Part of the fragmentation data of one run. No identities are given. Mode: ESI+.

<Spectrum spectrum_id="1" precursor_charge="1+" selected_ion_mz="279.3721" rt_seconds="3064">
<mz_array>93.086 149.109 159.179 187.199 190.994 201.030 201.157 205.107 219.125 221.211 222.962 261.150</mz_array>
<intensity_array>26 1000 29 33 21 98 23 526 987 22 32 62</intensity_array>
</Spectrum>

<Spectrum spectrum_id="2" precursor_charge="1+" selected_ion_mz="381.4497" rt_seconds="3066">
<mz_array>119.109 135.134 147.179 157.180 159.155 163.129 167.148 171.185 173.172 175.151 179.145 181.155 187.122 189.086 193.184 197.176 199.173 200.179 201.158 203.100 204.835 205.224 213.212 215.238 217.057 219.208 221.242 225.196 229.165 233.155 243.160 247.180 257.126 261.202 275.178 293.200</mz_array>
<intensity_array>32 41 41 76 190 179 54 68 132 60 76 288 111 66 36 355 90 30 199 150 36 100 31 719 62 49 73 403 96 165 1000 194 60 833 347 120</intensity_array>
</Spectrum>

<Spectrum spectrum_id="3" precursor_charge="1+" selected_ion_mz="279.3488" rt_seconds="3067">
<mz_array>149.123 201.127 205.103 215.220 219.139 223.135 243.148</mz_array>
<intensity_array>571 158 370 24 1000 27 30</intensity_array>
</Spectrum>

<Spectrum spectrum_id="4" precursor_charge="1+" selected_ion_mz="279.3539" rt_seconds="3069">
<mz_array>149.098 201.122 205.146 219.129</mz_array>
<intensity_array>647 164 650 1000</intensity_array>
</Spectrum>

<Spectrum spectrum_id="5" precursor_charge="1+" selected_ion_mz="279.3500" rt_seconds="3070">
<mz_array>149.101 187.211 191.046 197.148 201.158 205.162 215.273 217.211 218.779 219.096 223.118 243.238</mz_array>
<intensity_array>1000 54 36 39 266 489 22 27 29 836 36 20</intensity_array>
</Spectrum>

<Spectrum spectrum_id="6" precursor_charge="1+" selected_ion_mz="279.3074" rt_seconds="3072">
<mz_array>149.137 187.117 191.084 201.116 205.049 205.247 219.093 223.148 233.156 236.929 243.203 255.992</mz_array>
<intensity_array>1000 85 79 130 372 79 848 33 59 55 27 28</intensity_array>
</Spectrum>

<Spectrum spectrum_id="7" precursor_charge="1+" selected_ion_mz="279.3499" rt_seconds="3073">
<mz_array>149.114 167.148 179.836 201.114 205.068 205.260 219.131 223.117 261.134</mz_array>
<intensity_array>720 36 28 138 459 88 1000 35 74</intensity_array>
</Spectrum>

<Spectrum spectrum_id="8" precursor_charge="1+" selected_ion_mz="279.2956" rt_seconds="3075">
<mz_array>149.128 181.179 191.152 201.128 205.177 219.144 223.130 225.086</mz_array>
<intensity_array>1000 40 69 188 424 907 112 27</intensity_array>
</Spectrum>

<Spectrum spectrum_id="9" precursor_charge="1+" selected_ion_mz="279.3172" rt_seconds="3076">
<mz_array>149.073 159.086 166.117 191.118 201.114 205.164 219.109 221.148 261.211</mz_array>
<intensity_array>759 22 36 41 89 299 1000 20 30</intensity_array>
</Spectrum>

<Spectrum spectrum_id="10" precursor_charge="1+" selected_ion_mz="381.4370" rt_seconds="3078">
<mz_array>121.148 131.148 161.148 169.150 171.173 173.047 175.119 179.226 181.142 187.220 193.086 197.223 199.129 201.095 205.171 206.179 215.198 216.263 217.220 221.164 225.158 229.200 233.027 235.179 243.172 247.211 249.149 257.192 261.159 265.211 275.160 279.185 293.209 299.367 349.233 363.244</mz_array>
<intensity_array>36 36 138 207 49 86 81 224 226 151 30 395 93 163 188 40 657 36 78 59 304 26 27 29 1000 122 62 68 829 25 357 145 157 40 35 115</intensity_array>
</Spectrum>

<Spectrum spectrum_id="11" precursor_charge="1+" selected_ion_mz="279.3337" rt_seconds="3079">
<mz_array>149.107 167.148 173.148 201.107 205.094 215.098 217.210 219.124 223.196 225.054 243.179 250.961</mz_array>
<intensity_array>1000 30 42 197 402 24 44 750 28 22 52 38</intensity_array>
</Spectrum>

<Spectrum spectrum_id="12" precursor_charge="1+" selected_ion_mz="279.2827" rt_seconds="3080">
<mz_array>149.111 167.023 201.083 205.146 219.135 235.086 261.305</mz_array>
<intensity_array>962 21 199 499 1000 49 87</intensity_array>
</Spectrum>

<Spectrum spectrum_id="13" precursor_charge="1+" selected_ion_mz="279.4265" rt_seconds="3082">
<mz_array>149.120 167.117 187.054 201.168 205.108 219.127 223.191 233.273</mz_array>
<intensity_array>950 28 47 337 406 1000 34 22</intensity_array>
</Spectrum>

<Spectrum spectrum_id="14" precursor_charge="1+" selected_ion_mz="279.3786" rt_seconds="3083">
<mz_array>149.147 163.179 167.180 187.148 191.221 201.091 205.098 219.126 223.242 243.247</mz_array>
<intensity_array>662 25 23 26 40 142 540 1000 45 56</intensity_array>
</Spectrum>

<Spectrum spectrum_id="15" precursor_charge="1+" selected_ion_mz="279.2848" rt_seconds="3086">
<mz_array>149.096 201.068 205.133 215.172 219.084 223.126 242.931 261.148</mz_array>
<intensity_array>1000 45 337 45 833 34 22 35</intensity_array>
</Spectrum>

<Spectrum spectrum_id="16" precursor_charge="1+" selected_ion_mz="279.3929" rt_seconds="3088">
<mz_array>117.117 149.155 201.113 204.239 205.190 219.140 250.930 261.276</mz_array>
<intensity_array>24 841 93 51 532 1000 28 128</intensity_array>
</Spectrum>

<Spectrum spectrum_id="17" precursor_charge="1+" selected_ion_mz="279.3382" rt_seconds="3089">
<mz_array>149.143 191.028 201.088 205.117 219.118 221.023 223.130 225.014 233.211 251.265 261.205</mz_array>
<intensity_array>1000 53 169 751 979 27 33 26 26 52 72</intensity_array>
</Spectrum>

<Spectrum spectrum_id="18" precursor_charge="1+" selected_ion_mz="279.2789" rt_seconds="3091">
<mz_array>145.180 149.138 167.115 191.179 201.160 204.242 205.105 205.240 219.113 223.208 243.086 260.273 261.235</mz_array>
<intensity_array>26 1000 32 22 142 35 267 101 733 68 21 45 33</intensity_array>
</Spectrum>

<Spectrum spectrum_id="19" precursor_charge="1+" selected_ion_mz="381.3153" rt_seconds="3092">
<mz_array>129.131 133.168 157.182 159.208 161.134 163.189 165.127 175.189 179.153 181.192 184.078 187.190 191.242 197.216 199.166 200.086 201.163 203.208 205.254 207.139 211.242 215.140 217.180 225.167 229.284 233.162 235.180 243.141 247.235 261.177 275.160 279.004 279.221 293.131 321.929 349.305</mz_array>
<intensity_array>44 70 127 74 97 117 124 64 197 289 35 114 47 448 322 74 341 89 173 88 33 519 39 238 74 174 40 1000 222 707 266 33 40 140 35 33</intensity_array>
</Spectrum>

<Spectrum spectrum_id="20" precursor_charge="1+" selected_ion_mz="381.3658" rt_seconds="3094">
<mz_array>119.126 147.182 149.095 154.153 155.162 156.183 161.193 163.151 165.176 169.197 173.177 181.179 183.135 187.204 189.103 197.170 199.145 201.201 203.085 207.132 215.144 217.168 221.111 225.194 229.125 233.155 243.165 251.148 257.164 261.168 262.148 275.178 279.196 293.222 325.242 363.178</mz_array>
<intensity_array>53 74 43 61 45 37 77 75 71 122 159 275 114 139 39 354 225 283 64 41 763 99 43 341 37 151 1000 38 85 571 48 319 135 204 41 52</intensity_array>
</Spectrum>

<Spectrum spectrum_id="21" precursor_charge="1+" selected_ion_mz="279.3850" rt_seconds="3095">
<mz_array>149.114 163.211 191.117 201.190 205.130 215.152 219.110 223.215 225.242</mz_array>
<intensity_array>909 59 39 180 329 93 1000 33 37</intensity_array>
</Spectrum>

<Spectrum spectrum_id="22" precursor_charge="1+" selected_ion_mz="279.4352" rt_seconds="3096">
<mz_array>149.130 165.143 189.117 201.040 201.229 205.110 206.180 219.104 233.211 255.929 261.199</mz_array>
<intensity_array>931 50 36 131 29 470 70 1000 37 61 65</intensity_array>
</Spectrum>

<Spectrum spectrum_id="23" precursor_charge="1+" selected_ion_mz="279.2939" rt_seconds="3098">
<mz_array>138.117 149.113 201.151 203.148 205.115 219.138 233.192 243.089 261.217</mz_array>
<intensity_array>27 915 112 27 306 1000 33 27 28</intensity_array>
</Spectrum>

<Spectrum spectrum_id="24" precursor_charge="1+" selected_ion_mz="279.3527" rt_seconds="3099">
<mz_array>98.117 149.126 159.118 191.149 201.129 204.774 205.169 207.148 215.273 219.142 223.211 243.059 256.086 261.179</mz_array>
<intensity_array>21 1000 38 94 267 52 639 32 33 664 20 42 73 52</intensity_array>
</Spectrum>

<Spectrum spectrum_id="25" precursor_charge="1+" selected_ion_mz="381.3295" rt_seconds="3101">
<mz_array>133.096 135.164 145.143 153.096 157.149 159.154 161.140 163.163 165.122 173.155 175.153 179.183 181.197 184.148 187.151 189.128 191.171 193.085 197.186 199.179 201.163 205.162 215.177 217.058 225.124 229.168 233.184 243.181 247.261 257.259 261.165 275.194 279.117 293.243 311.243 363.233</mz_array>
<intensity_array>58 27 152 60 28 141 48 47 39 123 80 55 404 20 225 59 33 35 511 248 251 37 504 86 335 31 108 1000 35 40 739 378 168 143 38 68</intensity_array>
</Spectrum>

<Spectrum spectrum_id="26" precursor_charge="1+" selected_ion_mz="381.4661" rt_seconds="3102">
<mz_array>133.164 143.186 145.143 149.124 159.086 161.195 162.985 165.162 169.177 171.082 173.153 174.086 179.116 181.126 184.183 187.183 191.173 197.181 199.231 201.174 203.115 205.210 215.189 221.206 225.197 229.235 231.175 233.166 243.160 247.202 257.268 261.183 275.213 293.226 321.805 363.137</mz_array>
<intensity_array>48 51 40 46 44 132 46 42 172 76 134 39 98 200 82 179 33 384 121 253 49 98 615 38 293 40 60 61 1000 83 30 708 217 110 33 59</intensity_array>
</Spectrum>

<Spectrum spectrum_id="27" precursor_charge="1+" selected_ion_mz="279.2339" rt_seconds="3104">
<mz_array>141.085 149.122 201.147 205.137 219.130 223.180</mz_array>
<intensity_array>39 1000 164 332 825 46</intensity_array>
</Spectrum>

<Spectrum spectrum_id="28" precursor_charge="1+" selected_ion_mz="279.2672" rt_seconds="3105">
<mz_array>149.106 201.127 205.169 215.199 219.113 223.168 229.148 243.023 260.304</mz_array>
<intensity_array>1000 66 455 52 878 42 29 36 45</intensity_array>
</Spectrum>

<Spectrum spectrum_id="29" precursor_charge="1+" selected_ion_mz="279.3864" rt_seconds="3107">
<mz_array>149.120 173.148 186.992 201.111 202.242 204.840 205.085 219.124 223.189 233.138 237.242 243.207</mz_array>
<intensity_array>744 35 31 152 32 60 282 1000 25 35 22 25</intensity_array>
</Spectrum>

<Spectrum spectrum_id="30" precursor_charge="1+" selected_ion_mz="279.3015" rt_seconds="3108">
<mz_array>149.143 159.174 191.165 201.118 205.136 207.148 215.129 219.136 223.252 261.215 262.242</mz_array>
<intensity_array>1000 64 130 130 771 38 66 817 23 83 28</intensity_array>
</Spectrum>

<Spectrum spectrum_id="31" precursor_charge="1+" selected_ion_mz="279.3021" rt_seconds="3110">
<mz_array>149.115 167.153 191.179 201.146 205.099 217.143 219.121 243.117</mz_array>
<intensity_array>1000 25 42 130 501 45 965 49</intensity_array>
</Spectrum>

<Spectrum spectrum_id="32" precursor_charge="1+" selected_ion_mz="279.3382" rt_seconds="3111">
<mz_array>149.148 201.194 205.127 219.081 223.220 243.086</mz_array>
<intensity_array>717 291 549 1000 22 35</intensity_array>
</Spectrum>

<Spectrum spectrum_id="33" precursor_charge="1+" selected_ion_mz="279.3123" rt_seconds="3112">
<mz_array>149.153 173.211 201.143 205.155 219.109 223.187 261.254</mz_array>
<intensity_array>1000 23 192 633 939 66 57</intensity_array>
</Spectrum>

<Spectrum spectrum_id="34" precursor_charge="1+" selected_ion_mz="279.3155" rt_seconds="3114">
<mz_array>149.131 167.179 201.217 204.211 205.124 217.242 219.107 237.961 243.222 251.273 261.182</mz_array>
<intensity_array>1000 33 115 36 581 43 902 28 39 51 127</intensity_array>
</Spectrum>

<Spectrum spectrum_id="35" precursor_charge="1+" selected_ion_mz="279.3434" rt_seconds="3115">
<mz_array>149.118 179.023 191.076 197.205 201.144 205.201 219.113 223.138 243.159 261.305</mz_array>
<intensity_array>1000 21 87 71 243 489 933 43 78 58</intensity_array>
</Spectrum>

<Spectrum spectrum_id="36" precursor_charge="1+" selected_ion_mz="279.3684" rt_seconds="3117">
<mz_array>149.096 191.041 201.073 205.149 215.161 219.129 220.257 223.170 233.211 261.029 262.242</mz_array>
<intensity_array>1000 27 34 437 67 811 39 77 24 55 37</intensity_array>
</Spectrum>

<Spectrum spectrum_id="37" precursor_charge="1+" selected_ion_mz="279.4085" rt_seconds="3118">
<mz_array>149.127 167.146 199.211 201.142 205.104 205.236 215.159 219.143 223.202 261.211</mz_array>
<intensity_array>1000 107 33 185 375 59 95 937 50 51</intensity_array>
</Spectrum>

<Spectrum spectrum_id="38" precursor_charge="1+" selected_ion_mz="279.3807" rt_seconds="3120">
<mz_array>149.123 167.202 201.097 204.812 205.144 219.100</mz_array>
<intensity_array>997 29 137 28 299 1000</intensity_array>
</Spectrum>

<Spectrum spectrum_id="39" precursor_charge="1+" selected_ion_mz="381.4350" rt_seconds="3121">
<mz_array>135.121 146.117 149.170 161.210 165.149 169.192 171.139 173.212 175.139 179.192 181.157 182.059 187.210 189.120 197.187 199.147 199.992 201.083 205.137 207.258 215.184 217.163 219.206 221.243 225.158 228.148 231.273 233.154 243.170 247.205 253.086 261.150 275.217 279.169 293.222 363.261</mz_array>
<intensity_array>54 32 29 43 53 181 98 89 52 100 225 30 51 43 358 252 23 172 80 31 568 46 55 39 230 23 33 79 1000 65 26 475 262 183 152 87</intensity_array>
</Spectrum>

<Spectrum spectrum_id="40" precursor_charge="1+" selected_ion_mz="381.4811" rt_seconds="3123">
<mz_array>149.172 159.195 161.122 163.020 165.140 169.149 171.118 173.157 178.211 179.157 181.188 184.111 187.175 191.142 196.179 197.161 199.197 201.172 203.023 211.194 215.181 219.147 225.158 229.202 233.212 243.160 247.153 261.203 275.199 279.195 293.194 297.305 331.200 334.869 349.292 363.109</mz_array>
<intensity_array>42 47 97 57 105 157 49 92 37 50 156 118 182 55 58 333 154 113 37 65 841 96 504 46 144 1000 76 816 287 132 87 77 57 43 81 40</intensity_array>
</Spectrum>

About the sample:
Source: Tithonia diversifolia
Material: leaves
Method: positive mode, ion trap
Extract: methanol:water 7:3
Title: C.lacinia e T. diversifolia
Accession: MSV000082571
